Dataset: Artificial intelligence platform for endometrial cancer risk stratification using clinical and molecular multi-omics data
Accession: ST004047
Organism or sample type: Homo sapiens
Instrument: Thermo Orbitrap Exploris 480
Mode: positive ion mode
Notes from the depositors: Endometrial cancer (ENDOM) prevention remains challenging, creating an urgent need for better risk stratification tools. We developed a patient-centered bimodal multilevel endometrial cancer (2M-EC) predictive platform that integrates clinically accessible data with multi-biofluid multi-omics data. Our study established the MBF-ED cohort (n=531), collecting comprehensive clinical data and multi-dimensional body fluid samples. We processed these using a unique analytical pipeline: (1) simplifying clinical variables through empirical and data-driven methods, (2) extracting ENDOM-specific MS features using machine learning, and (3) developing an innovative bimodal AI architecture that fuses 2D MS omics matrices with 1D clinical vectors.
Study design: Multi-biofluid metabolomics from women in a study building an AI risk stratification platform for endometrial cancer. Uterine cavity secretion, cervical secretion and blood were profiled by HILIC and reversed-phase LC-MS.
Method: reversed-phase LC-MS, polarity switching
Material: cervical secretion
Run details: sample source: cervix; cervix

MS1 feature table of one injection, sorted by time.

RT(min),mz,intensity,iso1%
7.31,293.211,6.1e5,-
7.32,285.204,1.9e6,-
7.32,366.225,1.6e6,-
7.32,263.222,1.2e6,-
7.32,209.117,9.0e5,-
7.32,278.209,5.3e5,-
7.32,489.330,4.9e5,-
7.33,300.290,1.3e6,-
7.33,344.243,8.1e5,-
7.33,388.207,6.6e5,-
7.34,85.029,8.2e5,-
7.34,203.107,6.1e5,-
7.34,271.246,5.0e5,-
7.34,469.314,4.7e5,-
7.35,221.117,2.8e6,-
7.35,329.220,2.8e6,25
7.35,372.322,2.2e6,25
7.35,281.248,2.1e6,-
7.35,95.086,1.7e6,-
7.35,354.227,1.7e6,-
7.35,352.225,1.6e6,-
7.35,156.138,1.6e6,-
7.35,138.089,1.4e6,-
7.35,175.112,1.3e6,-
7.35,277.180,1.0e6,-
7.35,158.118,9.0e5,-
7.35,179.143,4.8e5,-
7.35,114.091,4.5e5,-
7.36,263.237,3.7e6,21
7.36,316.285,3.5e6,-
7.36,241.178,2.1e6,-
7.36,245.227,2.0e6,-
7.36,253.253,1.4e6,-
7.36,537.387,1.2e6,-
7.36,233.227,1.1e6,-
7.36,172.133,9.8e5,-
7.36,341.305,8.6e5,-
7.36,374.338,7.8e5,-
7.36,202.144,7.8e5,-
7.36,481.364,7.7e5,-
7.36,121.101,7.5e5,-
7.36,354.241,7.3e5,-
7.36,100.076,6.6e5,-
7.36,733.551,6.4e5,-
7.36,101.107,6.3e5,-
7.36,139.112,5.0e5,-
7.37,123.117,6.9e5,-
7.37,135.117,6.5e5,-
7.37,297.242,6.1e5,-
7.37,421.228,5.7e5,-
7.37,136.062,3.8e5,-
7.40,302.269,1.4e6,-
7.40,102.124,1.1e6,-
7.40,504.349,4.7e5,-
7.44,535.372,1.6e6,48
7.44,495.379,6.1e5,-
7.45,505.361,4.2e6,29
7.45,541.432,9.4e5,-
7.45,494.286,7.2e5,-
7.46,263.237,3.7e6,26
7.46,281.248,3.2e6,-
7.46,299.259,3.0e6,-
7.46,253.253,2.9e6,17
7.46,414.300,2.4e6,-
7.46,245.227,1.9e6,-
7.46,374.338,1.9e6,-
7.46,341.305,1.7e6,-
7.46,503.345,1.5e6,-
7.46,354.240,1.4e6,-
7.46,222.149,1.0e6,-
7.46,423.244,1.0e6,-
7.46,432.311,5.2e5,-
7.47,100.076,5.4e5,-
7.48,317.158,1.5e6,-
7.48,475.351,1.4e6,-
7.48,286.311,1.3e6,-
7.48,435.358,8.7e5,-
7.48,435.177,7.7e5,-
7.50,270.243,3.8e6,-
7.50,251.237,3.4e6,-
7.50,493.361,2.1e6,-
7.50,318.300,1.7e6,-
7.50,297.243,1.2e6,-
7.50,453.369,9.6e5,-
7.50,271.227,7.1e5,-
7.50,330.204,6.8e5,-
7.50,514.395,6.3e5,-
7.50,335.219,5.5e5,-
7.50,123.117,5.2e5,-
7.51,399.217,1.4e6,-
7.51,457.270,1.4e6,-
7.51,295.228,1.1e6,-
7.51,313.257,9.1e5,-
7.52,356.352,2.6e6,-
7.52,179.143,1.9e6,-
7.52,344.059,5.4e5,-
7.53,352.296,2.4e6,20
7.53,196.170,1.4e6,-
7.53,161.133,8.5e5,-
7.53,470.369,7.5e5,-
